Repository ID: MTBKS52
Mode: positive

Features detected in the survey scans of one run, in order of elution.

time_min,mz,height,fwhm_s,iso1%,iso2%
13.08,195.993,1.0e1,5,-,-
13.08,111.978,9.1e0,5,-,-
13.08,273.152,3.0e0,4,-,-
13.09,113.968,3.6e1,5,-,-
13.09,102.123,4.1e0,6,-,-
13.11,711.485,1.2e1,5,-,-
13.12,101.070,2.0e1,7,-,-
13.12,117.961,1.0e1,5,-,-
13.12,394.346,7.7e0,6,-,-
13.12,389.829,4.1e0,6,-,-
13.13,166.981,6.3e0,4,-,-
13.13,108.024,6.1e0,2,-,-
13.14,159.970,1.4e1,7,-,-
13.15,142.993,1.6e1,7,-,-
13.15,114.979,4.1e0,4,-,-
13.16,140.956,1.8e1,4,-,-
13.16,215.897,4.1e0,5,-,-
13.16,502.415,3.0e0,4,-,-
13.17,223.992,4.1e1,7,-,-
13.17,183.967,1.2e1,5,-,-
13.17,178.996,9.1e0,4,-,-
13.17,100.960,4.3e0,4,-,-
13.17,241.886,3.7e1,5,22,-
13.17,145.961,2.1e1,6,-,-
13.18,114.018,1.1e1,3,-,-
13.19,153.967,1.0e1,3,-,-
13.19,259.906,7.1e0,4,-,-
13.20,115.966,2.6e1,11,-,-
13.20,256.917,1.2e1,4,-,-
13.20,158.001,7.5e0,3,-,-
13.20,295.886,6.1e0,5,-,-
13.21,141.001,3.0e1,3,-,-
13.21,634.449,5.1e0,3,-,-
13.22,163.990,7.1e0,5,-,-
13.22,149.019,6.1e0,3,-,-
13.22,239.901,5.7e0,5,-,-
13.24,143.962,4.6e1,10,-,-
13.24,113.968,3.4e1,18,-,-
13.24,138.978,1.1e1,5,-,-
13.24,110.521,6.1e0,12,-,-
13.24,639.156,5.1e0,6,-,-
13.25,112.520,2.3e1,6,-,-
13.25,128.955,1.2e1,7,-,-
13.25,614.477,4.1e0,4,-,-
13.25,102.029,3.0e0,6,-,-
13.26,117.962,1.1e1,4,-,-
13.26,114.014,6.8e0,6,-,-
13.26,100.952,4.1e0,7,-,-
13.27,538.191,6.1e0,5,-,-
13.28,130.969,1.2e1,9,-,-
13.28,169.980,9.1e0,5,-,-
13.28,154.969,2.5e1,4,-,-
13.28,483.278,2.3e1,3,-,-
13.28,140.955,1.3e1,8,-,-
13.28,158.003,1.3e1,4,-,-
13.28,101.010,1.1e1,11,-,-
13.29,165.988,2.6e1,14,-,-
13.29,125.965,1.2e1,5,-,-
13.29,110.521,6.1e0,12,-,-
13.30,243.881,3.1e1,5,-,-
13.30,526.448,1.4e1,5,-,-
13.30,183.961,6.1e0,6,-,-
13.30,147.957,5.7e0,3,-,-
13.31,102.511,6.1e0,5,-,-
13.32,112.649,4.1e0,5,-,-
13.32,292.608,4.1e0,5,-,-
13.34,158.965,4.1e1,16,-,-
13.34,141.954,2.6e1,5,-,-
13.34,100.964,8.0e0,4,-,-
13.35,140.997,3.4e1,8,-,-
13.36,505.263,2.2e1,5,-,-
13.36,153.964,1.0e1,6,-,-
13.37,243.892,3.5e1,4,-,-
13.37,302.980,1.9e1,10,-,-
13.37,282.916,1.2e1,3,-,-
13.38,483.275,3.5e1,11,-,-
13.38,270.100,3.0e1,3,-,-
13.38,137.966,2.3e1,4,-,-
13.38,101.509,1.2e1,3,-,-
13.39,140.957,2.0e1,5,-,-
13.39,965.550,1.5e1,3,-,-
13.39,448.261,1.3e1,5,-,-
13.39,109.524,7.1e0,6,-,-
13.39,171.151,5.1e0,6,-,-
13.39,417.254,5.1e0,4,-,-
13.40,178.993,1.1e1,8,-,-
13.40,270.600,1.0e1,4,-,-
13.40,256.919,9.6e0,6,-,-
13.41,223.994,3.4e1,5,-,-
13.41,128.958,1.0e1,9,-,-
13.42,110.019,4.4e1,50,-,-
13.42,113.017,2.7e1,15,-,-
13.42,100.012,1.9e1,5,-,-
13.42,291.613,8.9e0,6,-,-
13.42,224.986,8.1e0,3,-,-
13.42,185.992,7.1e0,4,-,-
13.43,113.965,2.7e1,5,-,-
13.44,169.975,5.1e0,5,-,-
13.45,195.999,1.2e1,4,-,-
13.45,108.961,7.1e0,3,-,-
13.45,115.966,2.7e1,11,-,-
13.45,101.507,1.2e1,10,-,-
13.45,185.981,7.5e0,3,-,-
13.46,539.196,4.7e1,17,-,-
13.46,140.961,1.7e1,4,-,-
13.46,182.191,6.3e0,6,-,-
13.47,443.340,1.0e1,4,-,-
13.47,178.998,9.1e0,6,-,-
13.48,482.415,1.1e1,5,-,-
13.48,102.506,6.1e0,4,-,-
13.48,188.983,4.1e0,4,-,-
13.50,290.616,2.3e1,3,-,-
13.50,578.196,1.5e1,9,-,-
13.50,101.010,1.5e1,9,-,-
13.50,117.963,1.4e1,11,-,-
13.50,130.970,1.2e1,7,-,-
13.50,284.914,2.1e1,15,-,-
13.50,142.988,2.0e1,12,-,-
13.53,154.970,2.7e1,5,-,-
13.53,140.957,2.2e1,3,-,-
13.53,304.975,1.0e1,4,-,-
13.54,140.995,3.9e1,11,-,-
13.55,505.260,2.4e1,5,-,-
13.55,112.088,5.1e0,5,-,-
13.56,223.993,2.7e1,6,-,-
13.56,447.254,4.4e1,5,-,-
13.57,145.958,2.3e1,11,-,-
13.57,156.992,1.3e1,5,-,-
13.57,274.881,1.0e1,6,-,-
13.57,149.030,6.1e0,4,-,-
13.57,108.021,5.9e0,7,-,-
13.58,165.988,2.4e1,12,-,-
13.59,115.970,2.4e1,4,-,-
13.61,113.966,3.1e1,14,-,-
13.61,291.600,7.1e0,4,-,-
13.61,304.965,7.1e0,5,-,-
13.61,101.071,1.9e1,9,-,-
13.61,128.949,1.2e1,6,-,-
13.62,241.886,4.7e1,6,-,-
13.62,141.986,4.1e1,6,-,-
13.62,223.989,3.2e1,3,-,-
13.62,137.965,1.3e1,6,-,-
13.62,300.985,1.1e1,4,-,-
13.62,101.511,1.1e1,5,-,-
13.63,100.960,8.1e0,4,-,-
13.63,249.909,4.1e0,3,-,-
13.64,243.887,3.7e1,3,-,-
13.64,142.993,1.7e1,4,-,-
13.65,115.966,2.5e1,6,-,-
13.65,130.966,9.1e0,4,-,-
13.66,272.888,6.8e0,4,-,-
13.67,539.197,3.1e1,7,-,-
13.67,241.884,3.1e1,6,-,-
13.67,282.905,1.2e1,4,-,-
13.67,110.520,7.1e0,7,-,-
13.68,541.183,1.6e1,3,-,-
13.68,178.996,1.1e1,4,-,-
13.69,300.969,5.1e0,3,-,-
13.70,100.010,2.1e1,7,-,-
13.70,140.961,1.3e1,4,-,-
13.70,377.322,9.1e0,5,-,-
13.71,140.998,4.2e1,15,-,-
13.71,290.615,2.0e1,10,-,-
13.71,117.957,6.1e0,2,-,-
13.72,243.889,4.6e1,9,-,-
13.72,466.260,1.3e1,8,-,-
13.72,246.881,7.1e0,4,-,-
13.72,447.257,3.7e1,4,-,-
13.72,113.964,2.6e1,5,-,-
13.72,154.965,2.3e1,4,-,-
13.72,109.514,4.1e0,4,-,-
13.73,338.334,5.3e0,6,-,-
13.74,496.409,5.1e0,7,-,-
13.76,138.970,1.9e1,3,-,-
13.76,790.584,1.2e1,3,-,-
13.76,540.187,7.1e0,4,-,-
13.76,640.134,4.3e0,6,-,-
13.77,117.962,1.1e1,9,-,-
13.78,141.959,3.6e1,3,-,-
13.78,102.129,9.1e0,7,-,-
13.78,111.934,4.1e0,5,-,-
13.80,114.017,1.1e1,9,-,-
13.81,113.965,3.6e1,18,-,-
13.81,140.958,1.2e1,4,-,-
13.81,531.384,7.0e0,4,-,-
13.82,165.991,2.1e1,5,-,-
13.82,100.957,6.1e0,7,-,-
13.84,115.965,3.2e1,3,-,-
13.84,110.522,8.1e0,4,-,-
13.84,443.341,8.1e0,5,-,-
13.84,161.977,7.1e0,3,-,-
13.85,128.956,9.1e0,7,-,-
13.85,482.397,6.1e0,7,-,-
13.86,245.879,1.7e1,4,-,-
13.86,195.997,8.1e0,6,-,-
13.86,102.508,6.1e0,4,-,-
13.86,354.937,5.1e0,3,-,-
13.86,287.902,5.1e0,5,-,-
13.87,452.420,1.1e1,4,-,-
13.87,707.475,9.1e0,5,-,-
